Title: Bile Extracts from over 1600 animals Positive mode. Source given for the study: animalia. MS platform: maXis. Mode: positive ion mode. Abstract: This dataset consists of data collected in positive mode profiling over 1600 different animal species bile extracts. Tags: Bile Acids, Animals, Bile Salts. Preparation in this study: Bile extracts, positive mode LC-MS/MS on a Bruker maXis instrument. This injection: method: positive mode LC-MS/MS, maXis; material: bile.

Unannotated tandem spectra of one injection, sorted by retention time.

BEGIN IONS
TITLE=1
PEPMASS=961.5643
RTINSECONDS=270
227.143 2
253.158 2
317.225 5
328.193 3
335.236 35
336.237 8
353.247 7
371.259 3
410.267 38
411.273 11
412.280 4
414.299 29
415.304 8
428.278 61
429.281 17
430.290 4
432.310 12
433.316 4
446.288 100
447.292 31
448.298 6
450.320 6
460.269 9
461.272 3
462.264 6
464.299 69
465.305 20
466.306 4
478.278 5
480.256 8
481.256 3
482.247 3
486.280 5
496.290 3
498.259 2
END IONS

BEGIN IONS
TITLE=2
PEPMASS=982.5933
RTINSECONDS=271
317.225 3
328.190 2
335.236 29
336.239 8
353.248 6
371.256 3
410.268 31
411.270 9
412.280 3
428.278 53
429.282 16
430.287 4
446.289 100
447.292 30
448.296 5
464.299 62
465.301 18
466.308 4
486.285 2
END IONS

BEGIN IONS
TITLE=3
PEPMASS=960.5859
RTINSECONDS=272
335.238 4
337.252 6
385.236 3
410.269 8
412.283 39
413.288 11
414.297 9
428.280 15
429.283 3
430.293 49
431.298 12
432.308 9
433.316 3
442.261 7
446.289 48
447.294 11
448.305 32
449.307 8
450.318 5
460.268 91
461.273 27
462.274 7
464.295 65
465.299 17
466.314 66
467.318 17
468.323 3
478.279 82
479.283 24
480.282 6
482.291 8
496.288 100
497.291 29
498.291 8
500.301 4
929.610 3
END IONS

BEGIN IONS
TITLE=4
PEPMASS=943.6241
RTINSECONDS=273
227.143 3
317.226 4
319.240 4
335.236 24
336.238 7
337.251 21
338.255 5
353.247 6
410.268 3
412.283 100
413.286 27
414.288 4
424.283 20
425.287 7
428.279 5
430.293 62
431.297 16
432.300 3
442.293 39
443.296 12
444.300 2
446.288 3
448.303 21
449.308 5
460.304 98
461.307 29
462.312 5
466.315 27
467.317 5
478.314 39
479.317 12
END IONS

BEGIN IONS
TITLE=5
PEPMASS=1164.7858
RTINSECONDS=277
412.283 17
413.285 5
430.293 33
431.298 10
446.288 5
448.304 33
449.308 10
450.312 2
464.300 11
465.303 2
466.315 100
467.319 31
468.323 5
927.599 2
929.607 16
930.612 10
931.626 31
932.630 19
933.633 6
END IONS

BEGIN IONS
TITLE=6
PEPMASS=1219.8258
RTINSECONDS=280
271.169 3
335.236 10
336.242 2
353.246 68
354.250 17
355.252 2
371.256 36
372.260 9
389.267 100
390.271 26
391.273 4
407.277 7
408.282 2
795.539 7
796.544 4
813.551 35
814.555 21
815.559 6
END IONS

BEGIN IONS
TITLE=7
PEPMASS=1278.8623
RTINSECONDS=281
337.249 2
412.283 22
413.287 6
428.281 4
430.294 40
431.298 12
446.290 17
447.293 5
448.304 33
449.307 10
464.299 41
465.303 13
466.315 100
467.318 28
468.322 5
870.571 3
872.588 6
873.592 3
END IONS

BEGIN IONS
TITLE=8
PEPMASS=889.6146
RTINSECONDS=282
319.242 5
335.240 4
337.252 18
338.256 5
353.236 4
371.258 6
389.221 2
389.270 8
390.264 2
408.240 2
410.268 6
412.163 3
412.283 100
413.289 25
414.295 5
421.234 2
426.290 3
428.278 10
429.281 5
430.292 93
431.297 21
432.301 4
446.288 26
447.294 7
448.303 42
449.310 11
464.300 16
465.304 7
466.317 69
467.321 20
468.317 4
483.343 3
486.283 16
487.280 5
488.297 17
END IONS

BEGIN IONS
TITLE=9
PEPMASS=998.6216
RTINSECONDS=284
319.242 3
335.236 8
336.241 2
337.252 17
338.256 4
353.247 2
399.324 4
410.268 9
411.272 3
412.283 100
413.287 27
414.290 4
417.336 3
428.278 17
429.280 5
430.293 73
431.297 21
432.300 3
446.289 42
447.292 12
448.304 34
449.306 9
464.298 24
465.302 7
466.314 42
467.319 12
479.283 4
497.291 4
END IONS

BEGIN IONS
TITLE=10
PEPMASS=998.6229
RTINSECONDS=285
319.243 4
335.237 10
336.240 3
337.247 19
338.256 4
381.318 6
399.329 12
400.320 4
410.268 11
411.271 3
412.284 100
413.288 27
414.288 5
417.332 12
428.279 17
429.279 4
430.293 90
431.297 24
432.295 4
446.289 40
447.292 14
448.305 46
449.308 14
464.298 28
465.297 8
466.315 48
467.320 12
470.380 13
471.386 4
479.281 12
480.283 4
497.290 12
498.297 4
502.298 4
533.312 4
550.342 4
END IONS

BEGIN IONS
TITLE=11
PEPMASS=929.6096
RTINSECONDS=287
227.144 3
319.241 4
335.236 13
336.239 3
337.251 21
338.255 5
353.246 3
410.268 13
411.272 3
412.284 100
413.287 26
414.292 4
426.299 2
428.278 20
429.283 6
430.294 62
431.297 15
432.302 3
446.289 40
447.293 12
448.304 35
449.307 10
464.300 17
465.303 5
466.315 25
467.318 6
470.288 3
486.282 2
END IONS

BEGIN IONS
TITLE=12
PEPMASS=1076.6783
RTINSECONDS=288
120.082 5
166.088 35
167.091 4
223.107 13
335.237 2
353.243 3
382.271 3
392.255 3
400.279 6
401.283 3
410.269 13
411.268 4
412.276 3
428.278 100
429.285 25
430.287 5
446.288 29
447.295 10
448.305 7
575.352 7
576.352 5
593.358 53
594.360 21
595.363 6
611.370 72
612.369 26
613.379 7
633.356 12
634.340 3
END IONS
